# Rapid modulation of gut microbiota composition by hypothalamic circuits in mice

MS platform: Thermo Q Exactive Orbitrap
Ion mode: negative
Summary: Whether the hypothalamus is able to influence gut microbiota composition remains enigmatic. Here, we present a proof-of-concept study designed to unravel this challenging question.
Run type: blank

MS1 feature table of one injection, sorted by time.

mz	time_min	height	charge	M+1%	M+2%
124.0054	4.95	1.7e4	-	-	-
316.9101	5.00	3.3e4	-	-	-
157.8731	5.00	2.6e4	-	-	-
307.8731	5.00	2.4e4	-	-	-
137.0004	5.06	5.8e4	-	-	-
180.0064	5.06	2.6e4	-	-	-
197.9738	5.06	2.4e4	-	-	-
227.9508	5.06	1.8e4	-	-	-
90.9925	5.11	4.2e4	-	-	-
143.0725	5.11	2.9e4	-	-	-
113.0190	5.11	1.8e4	-	-	-
112.0055	5.11	1.7e4	-	-	-
140.0112	5.17	6.5e4	-	-	-
424.1773	5.17	3.5e4	-	-	-
90.9859	5.17	2.3e4	-	-	-
119.0363	5.22	2.6e4	-	-	-
134.9771	5.27	3.4e4	-	-	-
189.8627	5.27	2.4e4	-	-	-
164.8921	5.27	2.1e4	-	-	-
62.9925	5.27	1.8e4	-	-	-
190.0190	5.33	6.5e4	-	-	-
159.0323	5.33	6.1e4	-	-	-
293.1782	5.33	4.9e4	-	-	-
166.0553	5.33	3.5e4	-	-	-
136.0358	5.33	2.8e4	-	-	-
173.0575	5.33	2.7e4	-	-	-
137.9064	5.33	2.2e4	-	-	-
146.9734	5.38	5.8e4	-	-	-
94.0166	5.38	3.0e4	-	-	-
112.8973	5.38	2.9e4	-	-	-
213.0002	5.38	2.5e4	-	-	-
119.0264	5.38	2.4e4	-	-	-
112.9560	5.38	2.0e4	-	-	-
169.0882	5.38	1.6e4	-	-	-
67.0131	5.38	1.5e4	-	-	-
140.0113	5.43	6.4e4	-	-	-
251.8384	5.43	2.9e4	-	-	-
97.0053	5.43	1.8e4	-	-	-
147.0211	5.43	1.6e4	-	-	-
155.8669	5.49	2.8e4	-	-	-
172.0275	5.54	9.0e4	-	-	-
197.9636	5.54	9.0e4	-	-	-
146.9730	5.54	6.1e4	-	-	-
138.0321	5.59	8.8e4	-	-	-
137.0004	5.59	7.2e4	-	-	-
419.0112	5.59	4.9e4	-	-	-
228.9013	5.59	3.9e4	-	-	-
177.0424	5.59	2.8e4	-	-	-
138.9719	5.65	5.1e4	-	-	-
229.0131	5.65	4.5e4	-	-	-
157.0518	5.65	3.0e4	-	-	-
156.0676	5.65	2.5e4	-	-	-
382.1308	5.65	2.1e4	-	-	-
467.3020	5.65	1.8e4	-	-	-
187.0265	5.70	3.3e4	-	-	-
194.9067	5.70	3.1e4	-	-	-
176.8441	5.70	2.8e4	-	-	-
158.9921	5.70	2.5e4	-	-	-
179.0360	5.70	2.3e4	-	-	-
158.0106	5.76	1.0e5	-	-	-
131.0726	5.76	3.7e4	-	-	-
137.9681	5.76	2.9e4	-	-	-
203.0567	5.76	2.3e4	-	-	-
132.0216	5.76	2.1e4	-	-	-
139.0161	5.81	8.6e4	-	-	-
232.0464	5.81	7.6e4	-	-	-
189.0778	5.81	7.1e4	-	-	-
119.9502	5.81	4.8e4	-	-	-
123.0213	5.81	3.8e4	-	-	-
166.0268	5.81	3.5e4	-	-	-
187.0623	5.81	3.4e4	-	-	-
164.0115	5.81	3.3e4	-	-	-
206.0214	5.81	2.8e4	-	-	-
137.0005	5.86	1.3e5	-	-	-
115.0050	5.86	1.0e5	-	-	-
136.0164	5.86	1.0e5	-	-	-
126.9063	5.86	8.9e4	-	-	-
153.0317	5.86	8.1e4	-	-	-
150.0019	5.86	3.7e4	-	-	-
205.0370	5.86	3.6e4	-	-	-
168.0314	5.86	3.5e4	-	-	-
183.0112	5.86	2.9e4	-	-	-
182.0214	5.86	2.5e4	-	-	-
170.0471	5.86	2.1e4	-	-	-
220.8990	5.92	9.0e4	-	-	-
182.9727	5.92	3.9e4	-	-	-
438.9655	5.92	3.6e4	-	-	-
120.9292	5.92	2.9e4	-	-	-
142.0158	5.92	2.7e4	-	-	-
167.0473	5.92	2.6e4	-	-	-
129.9375	5.92	2.4e4	-	-	-
128.0115	5.97	5.7e4	-	-	-
183.0560	5.97	4.8e4	-	-	-
155.9951	5.97	3.5e4	-	-	-
120.0215	5.97	3.2e4	-	-	-
141.0318	5.97	3.2e4	-	-	-
267.9524	5.97	3.1e4	-	-	-
229.0874	5.97	3.0e4	-	-	-
101.9823	5.97	2.4e4	-	-	-
194.9895	5.97	1.8e4	-	-	-
